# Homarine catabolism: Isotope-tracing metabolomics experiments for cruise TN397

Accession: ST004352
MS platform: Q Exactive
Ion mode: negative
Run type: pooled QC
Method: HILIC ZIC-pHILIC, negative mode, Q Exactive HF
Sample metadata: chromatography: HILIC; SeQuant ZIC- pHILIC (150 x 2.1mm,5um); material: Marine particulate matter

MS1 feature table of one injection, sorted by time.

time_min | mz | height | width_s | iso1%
7.25 | 168.0493 | 1.4e5 | 127 | -
7.25 | 61.0367 | 9.8e4 | 14 | -
7.25 | 61.0361 | 8.6e4 | 44 | -
7.25 | 210.0781 | 8.3e4 | 13 | -
7.25 | 213.0889 | 6.8e4 | 9 | -
7.25 | 176.0822 | 5.6e4 | 13 | -
7.28 | 84.0443 | 5.7e4 | 15 | -
7.31 | 162.0413 | 2.3e5 | 26 | -
7.31 | 159.0292 | 1.4e5 | 10 | -
7.31 | 146.0451 | 1.0e5 | 13 | -
7.33 | 139.9371 | 6.4e4 | 22 | -
7.33 | 78.9656 | 5.9e4 | 38 | -
7.34 | 471.9433 | 5.5e4 | 11 | -
7.36 | 61.0174 | 4.2e5 | 8 | -
7.36 | 226.0833 | 6.4e4 | 16 | -
7.37 | 107.0432 | 5.1e5 | 12 | -
7.37 | 122.0349 | 5.0e5 | 10 | -
7.37 | 175.0618 | 4.1e5 | 4 | -
7.37 | 135.0666 | 3.6e5 | 4 | -
7.37 | 111.0553 | 3.5e5 | 19 | -
7.37 | 108.0192 | 3.3e5 | 4 | -
7.37 | 149.0460 | 2.7e5 | 5 | -
7.37 | 172.9572 | 2.2e5 | 42 | -
7.37 | 119.0240 | 2.1e5 | 4 | -
7.37 | 202.0731 | 2.0e5 | 4 | -
7.37 | 144.0558 | 1.8e5 | 40 | -
7.37 | 125.0345 | 1.7e5 | 5 | -
7.37 | 198.0781 | 1.7e5 | 5 | -
7.37 | 191.0933 | 1.6e5 | 6 | -
7.37 | 190.0728 | 1.5e5 | 9 | -
7.37 | 200.0936 | 1.5e5 | 13 | -
7.37 | 185.0827 | 1.4e5 | 5 | -
7.37 | 61.0271 | 1.3e5 | 22 | -
7.37 | 149.0824 | 1.2e5 | 4 | -
7.37 | 201.0777 | 1.2e5 | 6 | -
7.37 | 204.0884 | 9.5e4 | 4 | -
7.37 | 140.0456 | 8.0e4 | 25 | -
7.37 | 137.0459 | 7.7e4 | 12 | -
7.37 | 174.0665 | 7.6e4 | 15 | -
7.37 | 117.0447 | 7.4e4 | 19 | -
7.37 | 228.0888 | 6.8e4 | 7 | -
7.37 | 125.0710 | 6.3e4 | 15 | -
7.37 | 119.0354 | 6.0e4 | 10 | -
7.37 | 146.0544 | 5.8e4 | 12 | -
7.37 | 112.0505 | 5.7e4 | 12 | -
7.37 | 99.0552 | 5.4e4 | 17 | -
7.37 | 117.0186 | 5.1e4 | 14 | -
7.39 | 239.1399 | 6.3e4 | 37 | -
7.40 | 84.0079 | 2.1e5 | 144 | -
7.42 | 100.9845 | 1.1e5 | 107 | -
7.42 | 171.1383 | 5.0e4 | 14 | -
7.46 | 82.9598 | 6.4e4 | 26 | -
7.48 | 76.0028 | 9.9e4 | 8 | -
7.48 | 68.0242 | 7.1e4 | 8 | -
7.48 | 79.0289 | 5.3e4 | 8 | -
7.48 | 103.0389 | 4.9e4 | 19 | -
7.49 | 96.9763 | 3.9e5 | 15 | -
7.51 | 165.0186 | 7.9e4 | 31 | -
7.52 | 283.1303 | 4.9e4 | 8 | -
7.54 | 61.0048 | 8.4e4 | 9 | -
7.54 | 150.0299 | 5.1e4 | 8 | -
7.55 | 101.0596 | 2.3e5 | 190 | -
7.55 | 237.9092 | 1.2e5 | 8 | -
7.57 | 235.9113 | 2.4e5 | 9 | -
7.57 | 213.0885 | 7.0e4 | 5 | -
7.60 | 76.9868 | 2.9e5 | 7 | -
7.60 | 233.9133 | 1.2e5 | 6 | -
7.61 | 203.0821 | 9.9e4 | 19 | -
7.61 | 127.0502 | 7.3e4 | 26 | -
7.63 | 152.0456 | 7.8e4 | 9 | -
7.64 | 98.0348 | 8.5e4 | 20 | -
7.66 | 208.1100 | 1.2e5 | 16 | -
7.66 | 107.0370 | 8.3e4 | 10 | -
7.66 | 84.0272 | 7.6e4 | 7 | -
7.66 | 115.0290 | 5.4e4 | 10 | -
7.67 | 110.0349 | 4.5e5 | 12 | -
7.67 | 73.0157 | 7.6e4 | 10 | -
7.67 | 99.0552 | 6.8e4 | 9 | -
7.67 | 61.0108 | 6.3e4 | 16 | -
7.67 | 210.0783 | 5.9e4 | 22 | -
7.69 | 76.0028 | 1.2e5 | 10 | -
7.71 | 94.0399 | 5.7e4 | 9 | -
7.72 | 121.0508 | 4.5e5 | 5 | -
7.72 | 122.0349 | 3.2e5 | 16 | -
7.72 | 96.0555 | 2.1e5 | 15 | -
7.72 | 78.8807 | 1.1e5 | 12 | -
7.72 | 87.0188 | 8.2e4 | 28 | -
7.72 | 176.9040 | 7.6e4 | 14 | -
7.72 | 158.0714 | 6.8e4 | 14 | -
7.72 | 248.7662 | 6.2e4 | 27 | -
7.74 | 167.0569 | 1.9e5 | 83 | -
7.74 | 124.0439 | 4.9e4 | 11 | -
7.75 | 92.0494 | 1.3e5 | 81 | -
7.75 | 80.9534 | 1.1e5 | 12 | -
7.75 | 78.9541 | 1.1e5 | 12 | -
7.75 | 117.0189 | 8.4e4 | 10 | -
7.77 | 93.0334 | 3.6e5 | 187 | -
7.77 | 80.8772 | 1.4e5 | 12 | -
7.77 | 88.0029 | 9.0e4 | 24 | -
7.77 | 177.8687 | 4.9e4 | 7 | -
